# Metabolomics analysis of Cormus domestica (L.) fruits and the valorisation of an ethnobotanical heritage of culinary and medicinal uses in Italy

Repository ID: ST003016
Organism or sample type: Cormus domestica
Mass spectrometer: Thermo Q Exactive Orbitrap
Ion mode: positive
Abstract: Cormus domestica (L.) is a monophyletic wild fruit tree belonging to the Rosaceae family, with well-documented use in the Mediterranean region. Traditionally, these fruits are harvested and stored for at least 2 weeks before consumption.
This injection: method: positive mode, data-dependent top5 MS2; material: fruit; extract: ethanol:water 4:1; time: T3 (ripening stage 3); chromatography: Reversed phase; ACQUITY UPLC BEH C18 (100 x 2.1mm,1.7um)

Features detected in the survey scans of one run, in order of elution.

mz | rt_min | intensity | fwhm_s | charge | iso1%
102.9700 | 0.04 | 3.5e6 | 3 | - | -
97.0283 | 0.05 | 3.5e6 | 25 | - | -
163.0598 | 0.05 | 3.1e6 | 25 | - | -
99.0439 | 0.05 | 3.0e6 | 25 | - | -
113.0231 | 0.05 | 1.3e6 | 25 | - | -
179.0548 | 0.05 | 4.7e5 | 24 | - | -
173.9846 | 0.06 | 1.3e6 | 23 | - | -
163.9648 | 0.06 | 6.6e5 | 23 | - | -
84.9595 | 0.08 | 2.9e6 | 23 | - | -
161.9693 | 0.08 | 1.6e6 | 23 | - | -
391.2838 | 0.12 | 8.1e5 | 25 | - | -
102.9701 | 0.13 | 4.1e6 | 6 | - | -
85.0283 | 0.15 | 5.1e6 | 25 | - | -
136.9530 | 0.15 | 1.0e6 | 23 | - | -
116.9857 | 0.16 | 4.5e6 | 14 | - | -
103.0388 | 0.16 | 2.4e6 | 25 | - | -
109.0283 | 0.16 | 1.9e6 | 23 | - | -
111.0439 | 0.16 | 1.4e6 | 25 | - | -
140.0680 | 0.16 | 1.3e6 | 23 | - | -
90.9475 | 0.16 | 7.2e5 | 23 | - | -
255.2315 | 0.17 | 1.1e6 | 25 | - | -
139.0387 | 0.17 | 5.5e5 | 17 | - | -
112.9656 | 0.23 | 6.3e5 | 23 | - | -
183.0861 | 0.24 | 3.7e6 | 25 | - | -
150.9686 | 0.24 | 3.6e6 | 23 | - | -
104.9632 | 0.24 | 2.6e6 | 23 | - | -
164.9842 | 0.24 | 2.0e6 | 23 | - | -
172.9921 | 0.24 | 1.7e6 | 24 | - | -
198.0969 | 0.24 | 1.3e6 | 23 | - | -
175.9849 | 0.24 | 9.7e5 | 25 | - | -
122.9738 | 0.24 | 9.0e5 | 24 | - | -
136.9894 | 0.24 | 7.9e5 | 22 | - | -
107.0701 | 0.24 | 5.7e5 | 23 | - | -
129.0520 | 0.26 | 4.5e6 | 24 | 1 | 5
116.9717 | 0.27 | 1.0e6 | 24 | - | -
117.9795 | 0.29 | 4.9e5 | 23 | - | -
114.0912 | 0.33 | 4.8e5 | 25 | - | -
118.0861 | 0.34 | 6.0e6 | 23 | - | -
102.9701 | 0.34 | 4.2e6 | 13 | - | -
102.1276 | 0.34 | 3.1e6 | 25 | - | -
122.0962 | 0.34 | 2.1e6 | 25 | - | -
98.9840 | 0.34 | 8.3e5 | 22 | - | -
117.0544 | 0.36 | 3.2e6 | 25 | - | -
123.0551 | 0.36 | 9.8e5 | 25 | - | -
159.9689 | 0.37 | 2.5e6 | 23 | - | -
125.0387 | 0.37 | 2.2e6 | 25 | - | -
139.0179 | 0.37 | 9.2e5 | 24 | - | -
111.0231 | 0.38 | 2.1e6 | 25 | - | -
99.0803 | 0.38 | 9.5e5 | 25 | - | -
93.0125 | 0.38 | 5.0e5 | 24 | - | -
265.0229 | 0.40 | 6.2e6 | 3 | - | -
156.0139 | 0.40 | 5.8e6 | 2 | - | -
167.0220 | 0.40 | 5.7e6 | 2 | - | -
231.0347 | 0.40 | 4.8e6 | 4 | - | -
160.0453 | 0.40 | 4.2e6 | 2 | - | -
144.9807 | 0.40 | 3.1e6 | 3 | - | -
138.9891 | 0.40 | 2.7e6 | 4 | - | -
151.9494 | 0.40 | 2.5e6 | 3 | - | -
191.0225 | 0.40 | 2.5e6 | 3 | - | -
177.0068 | 0.40 | 2.3e6 | 3 | - | -
158.9629 | 0.40 | 2.2e6 | 25 | - | -
105.0026 | 0.40 | 1.8e6 | 24 | - | -
101.0056 | 0.40 | 1.7e6 | 3 | - | -
160.9597 | 0.40 | 1.5e6 | 25 | - | -
152.9684 | 0.40 | 1.5e6 | 3 | - | -
129.9790 | 0.40 | 1.2e6 | 3 | - | -
174.9912 | 0.40 | 1.2e6 | 3 | - | -
174.9753 | 0.40 | 9.0e5 | 25 | - | -
181.9787 | 0.40 | 6.6e5 | 25 | - | -
179.0398 | 0.41 | 5.5e6 | 3 | - | -
120.9787 | 0.41 | 5.5e6 | 3 | - | -
88.9524 | 0.41 | 5.0e6 | 2 | - | -
138.9913 | 0.41 | 4.1e6 | 3 | - | -
250.9741 | 0.41 | 2.0e6 | 2 | - | -
251.0427 | 0.41 | 1.1e6 | 4 | - | -
176.9743 | 0.41 | 7.2e5 | 24 | - | -
130.0861 | 0.42 | 2.0e6 | 4 | - | -
175.1187 | 0.44 | 3.8e6 | 4 | - | -
217.0108 | 0.45 | 1.2e6 | 4 | - | -
122.0810 | 0.47 | 5.9e6 | 3 | - | -
86.0598 | 0.47 | 5.8e6 | 3 | - | -
385.0917 | 0.47 | 5.7e6 | 2 | - | -
189.0158 | 0.47 | 7.9e5 | 3 | - | -
187.0599 | 0.48 | 6.1e6 | 4 | - | -
649.2177 | 0.48 | 5.5e6 | 3 | - | -
291.1070 | 0.48 | 5.3e6 | 3 | - | -
266.1232 | 0.48 | 5.1e6 | 3 | - | -
153.0755 | 0.48 | 5.1e6 | 5 | - | -
223.0920 | 0.48 | 5.0e6 | 3 | - | -
102.0548 | 0.48 | 4.9e6 | 4 | - | -
205.0813 | 0.48 | 3.5e6 | 4 | - | -
261.0960 | 0.48 | 3.4e6 | 5 | - | -
84.0442 | 0.48 | 3.2e6 | 4 | - | -
310.1129 | 0.48 | 2.8e6 | 3 | - | -
490.1760 | 0.48 | 2.5e6 | 3 | - | -
273.0966 | 0.48 | 2.5e6 | 3 | - | -
282.1182 | 0.48 | 2.4e6 | 3 | - | -
277.0913 | 0.48 | 2.3e6 | 3 | - | -
157.0605 | 0.48 | 2.2e6 | 3 | - | -
132.0653 | 0.48 | 2.1e6 | 4 | - | -
100.0755 | 0.48 | 1.9e6 | 3 | - | -
327.1286 | 0.48 | 1.6e6 | 3 | - | -
414.1601 | 0.48 | 1.1e6 | 7 | - | -
250.0919 | 0.48 | 7.9e5 | 10 | - | -
124.0391 | 0.49 | 6.2e6 | 3 | - | -
169.0493 | 0.49 | 6.1e6 | 5 | - | -
191.1023 | 0.49 | 6.1e6 | 3 | - | -
295.1022 | 0.49 | 5.8e6 | 3 | - | -
176.0915 | 0.49 | 5.6e6 | 3 | - | -
144.1016 | 0.49 | 5.6e6 | 2 | - | -
151.0387 | 0.49 | 5.6e6 | 4 | - | -
229.0815 | 0.49 | 5.6e6 | 3 | - | -
123.0551 | 0.49 | 5.3e6 | 3 | - | -
193.0493 | 0.49 | 5.3e6 | 4 | - | -
144.0653 | 0.49 | 5.1e6 | 4 | - | -
219.0973 | 0.49 | 5.0e6 | 3 | - | -
187.1074 | 0.49 | 4.7e6 | 2 | - | -
173.0919 | 0.49 | 4.3e6 | 3 | - | -
123.0438 | 0.49 | 4.3e6 | 4 | - | -
192.0863 | 0.49 | 4.3e6 | 5 | - | -
153.0543 | 0.49 | 3.7e6 | 5 | - | -
235.0598 | 0.49 | 3.4e6 | 4 | - | -
278.1233 | 0.49 | 3.1e6 | 3 | - | -
224.1124 | 0.49 | 3.1e6 | 3 | - | -
246.0605 | 0.49 | 3.0e6 | 3 | - | -
162.1123 | 0.49 | 2.9e6 | 3 | - | -
225.0753 | 0.49 | 2.8e6 | 4 | - | -
114.0913 | 0.49 | 2.7e6 | 2 | - | -
235.0809 | 0.49 | 2.7e6 | 5 | - | -
171.0649 | 0.49 | 2.7e6 | 7 | - | -
203.1022 | 0.49 | 2.6e6 | 3 | - | -
243.0859 | 0.49 | 2.3e6 | 3 | - | -
178.1071 | 0.49 | 2.3e6 | 3 | - | -
386.1654 | 0.49 | 2.2e6 | 3 | - | -
337.1113 | 0.49 | 2.1e6 | 4 | - | -
236.1124 | 0.49 | 2.1e6 | 3 | - | -
168.0653 | 0.49 | 2.1e6 | 4 | - | -
173.0445 | 0.49 | 2.0e6 | 10 | - | -
126.0547 | 0.49 | 1.8e6 | 3 | - | -
201.0755 | 0.49 | 1.8e6 | 4 | - | -
114.0548 | 0.49 | 1.8e6 | 4 | - | -
384.1492 | 0.49 | 1.6e6 | 5 | - | -
216.0863 | 0.49 | 1.6e6 | 3 | - | -
321.1172 | 0.49 | 1.5e6 | 4 | - | -
190.0709 | 0.49 | 1.5e6 | 3 | - | -
137.0596 | 0.49 | 1.4e6 | 15 | - | -
231.0263 | 0.49 | 1.3e6 | 8 | - | -
119.0337 | 0.49 | 1.3e6 | 15 | - | -
197.0805 | 0.49 | 1.1e6 | 4 | - | -
81.2770 | 0.49 | 1.0e6 | 3 | - | -
240.1074 | 0.49 | 8.4e5 | 8 | - | -
218.1020 | 0.50 | 6.1e6 | 3 | - | -
194.1172 | 0.50 | 5.9e6 | 3 | - | -
162.0758 | 0.50 | 5.6e6 | 5 | - | -
102.1276 | 0.50 | 5.0e6 | 4 | - | -
139.0499 | 0.50 | 4.8e6 | 3 | - | -
178.1224 | 0.50 | 4.7e6 | 4 | - | -
281.0631 | 0.50 | 4.7e6 | 5 | - | -
135.0649 | 0.50 | 4.6e6 | 5 | - | -
219.1335 | 0.50 | 4.3e6 | 2 | - | -
71.0490 | 0.50 | 4.1e6 | 6 | - | -
227.0582 | 0.50 | 4.1e6 | 3 | - | -
504.1918 | 0.50 | 4.0e6 | 3 | - | -
175.1076 | 0.50 | 4.0e6 | 2 | - | -
223.0808 | 0.50 | 3.7e6 | 5 | - | -
220.0812 | 0.50 | 3.3e6 | 3 | - | -
234.0968 | 0.50 | 3.3e6 | 4 | - | -
178.0707 | 0.50 | 3.2e6 | 4 | - | -
82.0650 | 0.50 | 3.0e6 | 3 | - | -
190.1070 | 0.50 | 2.9e6 | 3 | - | -
189.0757 | 0.50 | 2.7e6 | 5 | - | -
75.0439 | 0.50 | 2.6e6 | 5 | - | -
125.0595 | 0.50 | 2.5e6 | 8 | - | -
173.0808 | 0.50 | 2.4e6 | 5 | - | -
246.1445 | 0.50 | 2.3e6 | 3 | - | -
197.1016 | 0.50 | 2.2e6 | 5 | - | -
195.0051 | 0.50 | 2.1e6 | 4 | - | -
142.0860 | 0.50 | 2.0e6 | 3 | - | -
280.1026 | 0.50 | 2.0e6 | 3 | - | -
158.0810 | 0.50 | 2.0e6 | 5 | - | -
225.0155 | 0.50 | 2.0e6 | 4 | - | -
172.0965 | 0.50 | 1.9e6 | 6 | - | -
141.0180 | 0.50 | 1.9e6 | 13 | - | -
112.9996 | 0.50 | 1.8e6 | 3 | - | -
262.1283 | 0.50 | 1.7e6 | 3 | - | -
173.0555 | 0.50 | 1.7e6 | 6 | - | -
150.0760 | 0.50 | 1.7e6 | 6 | - | -
291.0473 | 0.50 | 1.6e6 | 5 | - | -
192.1231 | 0.50 | 1.5e6 | 4 | - | -
671.1998 | 0.50 | 1.4e6 | 3 | - | -
388.1808 | 0.50 | 1.3e6 | 6 | - | -
370.1703 | 0.50 | 1.3e6 | 3 | - | -
349.1102 | 0.50 | 1.3e6 | 5 | - | -
91.4607 | 0.50 | 1.2e6 | 7 | - | -
189.0514 | 0.50 | 1.2e6 | 8 | - | -
107.0490 | 0.50 | 1.1e6 | 5 | - | -
167.0345 | 0.50 | 9.5e5 | 5 | - | -
300.1287 | 0.50 | 9.4e5 | 9 | - | -
293.0860 | 0.50 | 8.2e5 | 7 | - | -
527.1578 | 0.51 | 6.0e6 | 4 | 1 | 28
385.1314 | 0.51 | 5.8e6 | 6 | - | -
280.1388 | 0.51 | 5.3e6 | 3 | - | -
200.1125 | 0.51 | 5.1e6 | 6 | - | -
113.0343 | 0.51 | 4.9e6 | 3 | - | -
300.1651 | 0.51 | 4.4e6 | 3 | - | -
131.0701 | 0.51 | 3.9e6 | 6 | - | -
189.1231 | 0.51 | 3.6e6 | 3 | - | -
291.0835 | 0.51 | 3.3e6 | 4 | - | -
105.0545 | 0.51 | 2.9e6 | 5 | - | -
143.0700 | 0.51 | 2.5e6 | 6 | - | -
305.0845 | 0.51 | 2.3e6 | 8 | - | -
70.0367 | 0.51 | 2.3e6 | 5 | - | -
284.0984 | 0.51 | 2.3e6 | 3 | - | -
155.0701 | 0.51 | 2.2e6 | 6 | - | -
191.0547 | 0.51 | 2.2e6 | 7 | - | -
131.0102 | 0.51 | 2.1e6 | 5 | - | -
291.0689 | 0.51 | 2.0e6 | 4 | - | -
207.0860 | 0.51 | 1.9e6 | 7 | - | -
202.0707 | 0.51 | 1.8e6 | 5 | - | -
195.0859 | 0.51 | 1.7e6 | 5 | - | -
274.0918 | 0.51 | 1.7e6 | 3 | - | -
244.0789 | 0.51 | 1.5e6 | 3 | - | -
245.0766 | 0.51 | 1.5e6 | 4 | - | -
95.0490 | 0.51 | 1.3e6 | 5 | - | -
181.0703 | 0.51 | 9.1e5 | 8 | - | -
253.0915 | 0.51 | 5.8e5 | 8 | - | -
228.1438 | 0.52 | 4.1e6 | 5 | - | -
522.2022 | 0.52 | 3.1e6 | 4 | - | -
212.1125 | 0.52 | 2.5e6 | 9 | - | -
71.0126 | 0.52 | 1.9e6 | 8 | - | -
191.0913 | 0.52 | 1.9e6 | 3 | - | -
414.0448 | 0.52 | 1.8e6 | 4 | - | -
529.1737 | 0.52 | 1.3e6 | 4 | - | -
149.0806 | 0.52 | 1.1e6 | 4 | - | -
125.0232 | 0.54 | 5.7e6 | 14 | - | -
290.0756 | 0.54 | 4.4e6 | 4 | - | -
395.1156 | 0.54 | 2.1e6 | 4 | - | -
89.0595 | 0.54 | 1.7e6 | 10 | - | -
149.0443 | 0.54 | 1.5e6 | 10 | - | -
200.0440 | 0.54 | 1.4e6 | 2 | - | -
155.0337 | 0.54 | 1.2e6 | 15 | - | -
324.0136 | 0.54 | 1.1e6 | 4 | - | -
303.0683 | 0.54 | 1.0e6 | 13 | - | -
228.1074 | 0.54 | 1.0e6 | 4 | - | -
196.0815 | 0.54 | 8.7e5 | 9 | - | -
154.0861 | 0.54 | 6.2e5 | 6 | - | -
131.0337 | 0.55 | 2.7e6 | 13 | - | -
395.0791 | 0.55 | 2.7e6 | 4 | - | -
368.0034 | 0.55 | 2.7e6 | 5 | - | -
316.1236 | 0.55 | 2.1e6 | 8 | - | -
267.0545 | 0.55 | 1.8e6 | 2 | - | -
481.1158 | 0.55 | 1.4e6 | 4 | - | -
245.0629 | 0.55 | 1.4e6 | 10 | - | -
256.1388 | 0.55 | 1.3e6 | 3 | - | -
344.1548 | 0.55 | 1.1e6 | 4 | - | -
369.0113 | 0.55 | 1.1e6 | 6 | - | -
359.0084 | 0.55 | 1.1e6 | 5 | - | -
377.0052 | 0.55 | 1.0e6 | 5 | - | -
376.0057 | 0.55 | 6.5e5 | 5 | - | -
397.1313 | 0.55 | 6.5e5 | 4 | - | -
238.0917 | 0.56 | 3.2e6 | 6 | - | -
330.1392 | 0.56 | 2.5e6 | 5 | - | -
177.0230 | 0.56 | 2.1e6 | 5 | - | -
244.0338 | 0.56 | 1.8e6 | 5 | - | -
231.0472 | 0.56 | 1.0e6 | 10 | - | -
117.0181 | 0.56 | 9.3e5 | 5 | - | -
176.1279 | 0.56 | 8.5e5 | 15 | - | -
99.0075 | 0.56 | 8.1e5 | 5 | - | -
162.0477 | 0.56 | 6.9e5 | 7 | - | -
173.0416 | 0.56 | 6.0e5 | 9 | - | -
152.0550 | 0.57 | 4.3e6 | 5 | - | -
135.0285 | 0.57 | 3.1e6 | 7 | - | -
312.9667 | 0.57 | 2.1e6 | 4 | - | -
172.9845 | 0.57 | 2.0e6 | 5 | - | -
291.0194 | 0.57 | 1.9e6 | 4 | - | -
330.9634 | 0.57 | 1.7e6 | 4 | - | -
201.0366 | 0.57 | 1.4e6 | 22 | - | -
211.1439 | 0.57 | 1.1e6 | 485 | - | -
332.9601 | 0.57 | 1.0e6 | 4 | - | -
209.1018 | 0.57 | 1.0e6 | 17 | - | -
446.9879 | 0.57 | 8.4e5 | 3 | - | -
226.0917 | 0.57 | 7.0e5 | 5 | - | -
273.0363 | 0.57 | 5.5e5 | 4 | - | -
154.0020 | 0.59 | 5.0e6 | 4 | - | -
293.0082 | 0.59 | 3.8e6 | 5 | - | -
322.9698 | 0.59 | 3.8e6 | 4 | - | -
238.1282 | 0.59 | 3.8e6 | 5 | - | -
219.0833 | 0.59 | 2.8e6 | 5 | - | -
306.9970 | 0.59 | 2.4e6 | 5 | - | -
240.1438 | 0.59 | 2.3e6 | 7 | - | -
277.9717 | 0.59 | 2.0e6 | 5 | - | -
324.9697 | 0.59 | 2.0e6 | 4 | - | -
221.0127 | 0.59 | 1.9e6 | 4 | - | -
183.0048 | 0.59 | 1.6e6 | 5 | - | -
344.9928 | 0.59 | 1.1e6 | 4 | - | -
334.9585 | 0.59 | 7.0e5 | 3 | - | -
173.0808 | 0.59 | 6.9e5 | 7 | - | -
182.0810 | 0.60 | 5.3e6 | 19 | - | -
379.9669 | 0.60 | 1.5e6 | 5 | - | -
234.9534 | 0.60 | 1.3e6 | 5 | - | -
310.1494 | 0.60 | 1.1e6 | 9 | - | -
136.0756 | 0.60 | 9.0e5 | 19 | - | -
242.9475 | 0.60 | 7.2e5 | 5 | - | -
222.1122 | 0.60 | 6.9e5 | 22 | - | -
372.1132 | 0.60 | 6.1e5 | 8 | - | -
351.0133 | 0.60 | 6.0e5 | 5 | - | -
340.1599 | 0.60 | 6.0e5 | 5 | - | -
241.9478 | 0.60 | 5.1e5 | 4 | - | -
259.1287 | 0.60 | 5.1e5 | 4 | - | -
224.1278 | 0.60 | 5.1e5 | 10 | - | -
197.0054 | 0.60 | 4.9e5 | 3 | - | -
218.9810 | 0.61 | 1.6e6 | 5 | - | -
152.0471 | 0.61 | 1.5e6 | 21 | - | -
283.2631 | 0.61 | 1.1e6 | 148 | - | -
233.9455 | 0.61 | 1.1e6 | 5 | - | -
255.2317 | 0.61 | 1.1e6 | 118 | - | -
187.0605 | 0.61 | 8.9e5 | 11 | - | -
203.0034 | 0.61 | 7.6e5 | 5 | - | -
271.2630 | 0.61 | 6.4e5 | 116 | - | -
242.9975 | 0.61 | 6.1e5 | 5 | - | -
312.1651 | 0.61 | 6.0e5 | 5 | - | -
236.9536 | 0.61 | 5.6e5 | 5 | - | -
149.0232 | 0.61 | 5.4e5 | 62 | - | -
377.0687 | 0.65 | 1.2e6 | 11 | - | -
287.0735 | 0.65 | 9.5e5 | 5 | - | -
222.0605 | 0.66 | 4.9e6 | 8 | 1 | 12
230.9899 | 0.66 | 4.3e6 | 13 | - | -
123.0472 | 0.66 | 1.6e6 | 9 | - | -
169.0130 | 0.66 | 1.3e6 | 7 | - | -
163.1227 | 0.66 | 1.0e6 | 5 | - | -
242.9899 | 0.66 | 1.0e6 | 5 | - | -
187.0236 | 0.66 | 5.3e5 | 5 | - | -
191.9718 | 0.68 | 8.1e5 | 256 | - | -
427.0163 | 0.68 | 6.3e5 | 13 | - | -
417.0138 | 0.68 | 5.6e5 | 6 | - | -
193.0341 | 0.69 | 6.1e6 | 12 | 1 | 7
111.0075 | 0.69 | 5.1e6 | 9 | - | -
407.0429 | 0.69 | 3.9e6 | 5 | 1 | 15
241.1544 | 0.69 | 3.1e6 | 14 | - | -
276.9865 | 0.69 | 1.2e6 | 6 | - | -
292.9593 | 0.69 | 7.1e5 | 7 | - | -
262.9977 | 0.69 | 5.4e5 | 6 | - | -
275.0735 | 0.70 | 5.7e6 | 7 | 1 | 9
157.0131 | 0.70 | 4.1e6 | 6 | - | -
437.9724 | 0.70 | 1.9e6 | 5 | 1 | 46
291.9510 | 0.70 | 1.8e6 | 7 | - | -
212.0075 | 0.70 | 1.7e6 | 5 | - | -
171.0287 | 0.70 | 1.3e6 | 7 | - | -
206.0257 | 0.70 | 1.2e6 | 9 | - | -
187.0079 | 0.70 | 1.1e6 | 138 | - | -
189.1232 | 0.70 | 1.1e6 | 6 | - | -
409.0188 | 0.70 | 8.4e5 | 5 | - | -
302.0393 | 0.70 | 7.7e5 | 7 | - | -
305.9667 | 0.70 | 6.4e5 | 4 | - | -
163.0180 | 0.70 | 5.9e5 | 6 | - | -
254.1596 | 0.70 | 5.6e5 | 14 | - | -
176.0552 | 0.70 | 5.5e5 | 10 | - | -
236.9978 | 0.70 | 5.2e5 | 8 | - | -
145.0970 | 0.70 | 5.1e5 | 6 | - | -
219.9662 | 0.70 | 5.0e5 | 9 | - | -
189.0392 | 0.70 | 4.7e5 | 14 | - | -
273.0215 | 0.72 | 4.9e6 | 7 | 1 | 9
319.0998 | 0.72 | 3.5e6 | 6 | 1 | 10
268.0662 | 0.72 | 2.1e6 | 7 | - | -
177.9921 | 0.72 | 9.9e5 | 6 | - | -
228.0839 | 0.72 | 9.8e5 | 7 | - | -
314.1443 | 0.72 | 6.6e5 | 6 | - | -
332.1339 | 0.72 | 6.0e5 | 4 | - | -
302.0866 | 0.72 | 5.5e5 | 6 | - | -
130.9649 | 0.74 | 6.6e5 | 13 | - | -
390.1368 | 0.74 | 5.9e5 | 9 | - | -
210.0371 | 0.76 | 1.9e6 | 11 | - | -
139.0388 | 0.76 | 1.1e6 | 27 | - | -
245.0765 | 0.76 | 5.7e5 | 8 | - | -
231.0836 | 0.77 | 4.4e6 | 21 | 1 | 8
120.9807 | 0.78 | 1.5e6 | 29 | - | -
289.0893 | 0.81 | 2.8e6 | 21 | 1 | 12
113.0595 | 0.82 | 3.0e6 | 9 | 1 | 7
180.0630 | 0.82 | 5.4e5 | 6 | - | -
108.0807 | 0.85 | 5.9e5 | 8 | - | -
314.0917 | 0.85 | 5.7e5 | 6 | - | -
180.1017 | 0.86 | 5.3e6 | 8 | 1 | 9
188.0552 | 0.86 | 2.2e6 | 12 | - | -
157.0833 | 0.86 | 1.6e6 | 10 | - | -
170.0446 | 0.86 | 1.6e6 | 12 | - | -
117.0909 | 0.86 | 1.0e6 | 14 | - | -
182.0289 | 0.86 | 9.4e5 | 128 | - | -
142.0497 | 0.86 | 7.5e5 | 12 | - | -
135.1014 | 0.86 | 7.3e5 | 14 | - | -
198.0733 | 0.86 | 5.1e5 | 13 | - | -
152.0705 | 0.92 | 2.7e6 | 12 | - | -
232.9967 | 0.92 | 1.0e6 | 14 | - | -
233.1494 | 0.92 | 8.3e5 | 10 | - | -
138.0912 | 0.92 | 7.2e5 | 9 | - | -
169.0130 | 0.92 | 6.5e5 | 8 | - | -
141.0181 | 0.92 | 6.1e5 | 66 | - | -
164.0341 | 0.92 | 5.9e5 | 114 | - | -
273.0943 | 0.92 | 5.2e5 | 18 | - | -
148.0392 | 0.92 | 5.1e5 | 181 | - | -
149.0443 | 0.93 | 2.5e6 | 12 | - | -
